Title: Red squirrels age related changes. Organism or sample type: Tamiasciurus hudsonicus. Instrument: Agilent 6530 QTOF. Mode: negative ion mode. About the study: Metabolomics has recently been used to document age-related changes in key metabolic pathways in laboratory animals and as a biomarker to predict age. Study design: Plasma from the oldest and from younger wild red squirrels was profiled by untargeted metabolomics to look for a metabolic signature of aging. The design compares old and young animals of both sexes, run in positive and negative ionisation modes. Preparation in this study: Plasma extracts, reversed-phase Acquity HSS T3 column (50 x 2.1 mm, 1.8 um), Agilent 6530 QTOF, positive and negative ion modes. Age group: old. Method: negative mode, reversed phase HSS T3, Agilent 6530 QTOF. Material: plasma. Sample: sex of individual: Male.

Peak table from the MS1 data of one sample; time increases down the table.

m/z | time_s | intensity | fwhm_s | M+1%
159.947 | 1516 | 2.5e3 | 12 | -
192.928 | 1516 | 1.7e3 | 11 | -
858.619 | 1517 | 1.1e4 | 6 | 40
818.592 | 1517 | 1.1e4 | 6 | 49
966.565 | 1517 | 3.4e3 | 9 | -
700.530 | 1517 | 2.4e3 | 4 | 53
886.577 | 1517 | 2.2e3 | 7 | 61
203.972 | 1518 | 2.7e3 | 16 | -
926.605 | 1518 | 2.1e3 | 4 | 47
362.947 | 1519 | 2.9e3 | 10 | 37
914.567 | 1519 | 1.8e3 | 5 | 47
348.952 | 1519 | 1.7e3 | 12 | -
804.574 | 1520 | 3.2e3 | 4 | -
806.583 | 1520 | 1.7e3 | 5 | -
600.513 | 1521 | 3.1e3 | 5 | 48
883.582 | 1521 | 2.1e3 | 7 | -
862.549 | 1521 | 2.1e3 | 3 | 54
794.535 | 1522 | 8.7e3 | 5 | 44
840.611 | 1522 | 3.1e3 | 9 | 60
826.475 | 1522 | 2.4e3 | 4 | 47
784.507 | 1522 | 1.9e3 | 5 | 50
842.538 | 1523 | 3.1e3 | 3 | 57
936.594 | 1523 | 3.1e3 | 5 | 59
860.565 | 1523 | 1.9e3 | 13 | 66
790.596 | 1523 | 7.1e3 | 5 | 44
675.476 | 1524 | 1.7e3 | 5 | 60
859.579 | 1524 | 3.5e3 | 4 | -
780.560 | 1524 | 2.4e3 | 5 | -
115.955 | 1525 | 1.8e3 | 92 | -
871.612 | 1525 | 4.0e3 | 6 | 55
159.948 | 1525 | 2.9e3 | 7 | -
685.506 | 1525 | 2.3e3 | 5 | 47
509.289 | 1526 | 1.8e3 | 18 | -
912.595 | 1526 | 2.3e3 | 4 | 52
834.578 | 1526 | 2.0e3 | 6 | 47
147.927 | 1526 | 1.9e3 | 10 | -
129.936 | 1527 | 1.1e4 | 39 | -
914.569 | 1527 | 2.3e3 | 16 | 56
870.592 | 1527 | 2.0e3 | 5 | -
134.865 | 1527 | 1.7e3 | 8 | -
636.558 | 1527 | 4.8e3 | 4 | 40
948.594 | 1527 | 2.3e3 | 6 | 65
626.527 | 1527 | 1.8e3 | 4 | 42
838.596 | 1528 | 4.9e3 | 5 | 49
792.556 | 1528 | 7.3e3 | 4 | -
756.555 | 1528 | 3.6e3 | 5 | 48
859.599 | 1529 | 4.0e3 | 7 | -
661.503 | 1529 | 3.8e3 | 5 | 49
738.543 | 1529 | 1.7e3 | 5 | 53
846.585 | 1529 | 1.1e4 | 12 | 50
651.477 | 1529 | 4.2e3 | 6 | 41
661.506 | 1529 | 3.5e3 | 5 | 53
942.555 | 1530 | 3.6e3 | 12 | 65
850.474 | 1530 | 1.7e3 | 4 | 79
818.533 | 1531 | 6.2e3 | 6 | 52
868.608 | 1531 | 1.2e4 | 6 | 54
926.596 | 1531 | 2.4e3 | 10 | 36
992.579 | 1532 | 2.5e3 | 17 | 58
864.607 | 1532 | 3.2e3 | 6 | 61
796.567 | 1532 | 2.3e3 | 9 | -
936.592 | 1532 | 2.1e3 | 6 | 60
874.581 | 1533 | 3.2e3 | 6 | 48
656.584 | 1534 | 1.0e4 | 5 | 46
646.555 | 1535 | 9.6e3 | 5 | 41
742.530 | 1535 | 7.8e3 | 4 | 56
930.542 | 1535 | 2.0e3 | 6 | 69
912.590 | 1536 | 6.0e3 | 6 | 57
834.577 | 1536 | 4.4e3 | 4 | 48
794.534 | 1536 | 4.3e3 | 5 | 43
597.305 | 1536 | 2.4e3 | 10 | -
980.576 | 1536 | 2.0e3 | 6 | 64
131.046 | 1538 | 1.8e3 | 19 | -
173.955 | 1539 | 4.8e3 | 5 | -
908.600 | 1539 | 6.0e3 | 5 | 54
926.566 | 1539 | 2.3e3 | 2 | -
976.584 | 1540 | 2.0e3 | 4 | 67
898.582 | 1540 | 1.8e3 | 6 | -
614.528 | 1540 | 2.7e3 | 5 | 43
651.476 | 1541 | 3.4e3 | 6 | 44
624.558 | 1541 | 2.7e3 | 5 | 47
888.541 | 1541 | 2.1e3 | 6 | 61
820.550 | 1541 | 9.4e3 | 5 | 48
810.521 | 1541 | 1.7e3 | 5 | 55
852.485 | 1542 | 3.0e3 | 5 | 72
829.642 | 1542 | 2.8e3 | 4 | -
825.580 | 1543 | 2.3e3 | 8 | -
509.289 | 1544 | 1.9e3 | 9 | 24
812.534 | 1544 | 1.8e3 | 9 | -
918.553 | 1544 | 3.9e3 | 9 | 65
822.578 | 1545 | 1.2e4 | 9 | 50
147.927 | 1545 | 1.8e3 | 6 | -
415.225 | 1545 | 2.9e3 | 18 | -
882.620 | 1546 | 5.0e3 | 11 | 70
796.549 | 1547 | 6.5e3 | 5 | 53
828.489 | 1547 | 2.2e3 | 5 | 62
890.565 | 1547 | 2.8e3 | 13 | 49
864.534 | 1548 | 1.7e3 | 5 | 55
968.580 | 1548 | 3.3e3 | 13 | 59
855.659 | 1549 | 9.0e3 | 6 | 59
102.939 | 1549 | 2.2e3 | 6 | -
830.594 | 1549 | 2.2e3 | 26 | -
845.626 | 1549 | 2.2e3 | 7 | -
923.646 | 1550 | 2.4e3 | 6 | 60
155.866 | 1550 | 2.1e3 | 75 | -
778.575 | 1552 | 4.6e3 | 6 | 51
820.589 | 1552 | 2.0e3 | 5 | 53
102.934 | 1553 | 2.7e3 | 7 | -
776.559 | 1555 | 3.4e3 | 5 | 48
102.954 | 1555 | 1.9e3 | 7 | -
568.345 | 1556 | 5.3e3 | 6 | 47
192.928 | 1556 | 2.0e3 | 70 | -
817.640 | 1556 | 4.4e3 | 6 | 46
870.622 | 1557 | 2.1e3 | 16 | -
627.477 | 1558 | 2.1e3 | 5 | 42
944.569 | 1559 | 2.5e3 | 15 | 69
820.566 | 1559 | 1.7e3 | 6 | -
871.624 | 1559 | 1.7e3 | 17 | -
926.611 | 1560 | 8.5e3 | 14 | 56
173.958 | 1560 | 4.0e3 | 4 | -
153.869 | 1560 | 3.1e3 | 125 | -
850.595 | 1560 | 3.0e3 | 15 | 48
995.599 | 1560 | 2.0e3 | 15 | 42
770.571 | 1560 | 2.0e3 | 10 | 54
164.921 | 1561 | 1.9e3 | 3 | -
173.957 | 1562 | 4.6e3 | 30 | -
950.610 | 1562 | 4.3e3 | 6 | 47
872.597 | 1562 | 2.9e3 | 6 | 58
159.947 | 1562 | 2.1e3 | 43 | -
348.952 | 1563 | 1.7e3 | 21 | -
207.923 | 1564 | 2.5e3 | 36 | -
362.946 | 1564 | 3.0e3 | 31 | -
102.943 | 1565 | 2.1e3 | 3 | -
916.582 | 1565 | 2.9e3 | 15 | -
846.618 | 1566 | 3.4e3 | 6 | 56
848.596 | 1566 | 6.3e3 | 14 | 48
994.597 | 1567 | 3.7e3 | 15 | -
984.568 | 1567 | 2.1e3 | 14 | 48
756.551 | 1568 | 2.4e3 | 5 | 59
778.576 | 1569 | 4.5e3 | 5 | 51
638.572 | 1571 | 7.1e3 | 6 | 45
842.628 | 1571 | 3.8e3 | 7 | -
724.519 | 1571 | 1.2e4 | 6 | 56
754.576 | 1572 | 1.1e4 | 6 | 50
653.492 | 1572 | 8.3e3 | 6 | 46
822.565 | 1572 | 3.3e3 | 6 | 47
663.521 | 1572 | 2.4e3 | 6 | 64
164.921 | 1574 | 1.7e3 | 6 | -
132.941 | 1575 | 5.0e3 | 167 | -
843.642 | 1575 | 2.2e3 | 14 | 57
846.616 | 1576 | 2.9e3 | 8 | 58
728.560 | 1577 | 4.0e3 | 6 | 45
846.623 | 1577 | 2.9e3 | 8 | 57
138.895 | 1577 | 1.8e3 | 22 | -
230.873 | 1581 | 2.3e3 | 5 | -
230.870 | 1583 | 2.4e3 | 12 | -
138.893 | 1583 | 1.7e3 | 3 | -
102.940 | 1583 | 3.8e3 | 30 | -
818.629 | 1588 | 3.2e3 | 9 | 48
967.635 | 1588 | 2.5e3 | 8 | -
159.948 | 1588 | 2.3e3 | 7 | -
730.577 | 1589 | 5.6e3 | 7 | 49
917.605 | 1589 | 2.5e3 | 7 | 54
173.958 | 1589 | 3.7e3 | 5 | -
362.946 | 1589 | 2.5e3 | 16 | -
173.926 | 1590 | 5.9e3 | 7 | -
899.648 | 1590 | 5.7e3 | 7 | 53
889.620 | 1590 | 2.3e3 | 7 | -
352.918 | 1590 | 1.8e3 | 17 | 31
968.639 | 1590 | 1.7e3 | 7 | 33
798.566 | 1590 | 1.7e3 | 7 | -
821.632 | 1590 | 4.4e3 | 8 | 57
822.631 | 1590 | 2.5e3 | 8 | -
780.592 | 1591 | 2.6e3 | 7 | 48
138.895 | 1592 | 1.8e3 | 40 | -
884.636 | 1593 | 1.9e3 | 14 | -
289.919 | 1593 | 1.8e3 | 54 | 31
303.899 | 1595 | 1.7e3 | 50 | -
902.610 | 1596 | 1.9e3 | 8 | 63
834.623 | 1596 | 6.0e3 | 8 | 54
173.930 | 1597 | 5.9e3 | 7 | -
993.650 | 1597 | 1.7e3 | 8 | -
824.597 | 1597 | 1.7e3 | 8 | 56
847.646 | 1598 | 3.3e3 | 7 | 55
173.926 | 1598 | 6.1e3 | 6 | -
925.662 | 1598 | 3.8e3 | 8 | 58
173.957 | 1598 | 3.6e3 | 6 | -
674.585 | 1603 | 4.0e3 | 6 | 47
684.615 | 1604 | 1.9e3 | 7 | 53
102.940 | 1605 | 3.2e3 | 9 | -
164.924 | 1607 | 1.9e3 | 40 | -
207.836 | 1610 | 2.5e3 | 75 | -
780.592 | 1612 | 2.8e3 | 7 | 64
861.641 | 1613 | 2.1e3 | 14 | -
860.638 | 1614 | 3.9e3 | 14 | -
796.578 | 1615 | 2.7e3 | 6 | 57
756.592 | 1618 | 2.0e3 | 8 | 66
102.940 | 1620 | 3.2e3 | 12 | -
183.856 | 1623 | 1.9e3 | 145 | -
102.934 | 1624 | 3.3e3 | 6 | -
102.954 | 1624 | 2.5e3 | 6 | -
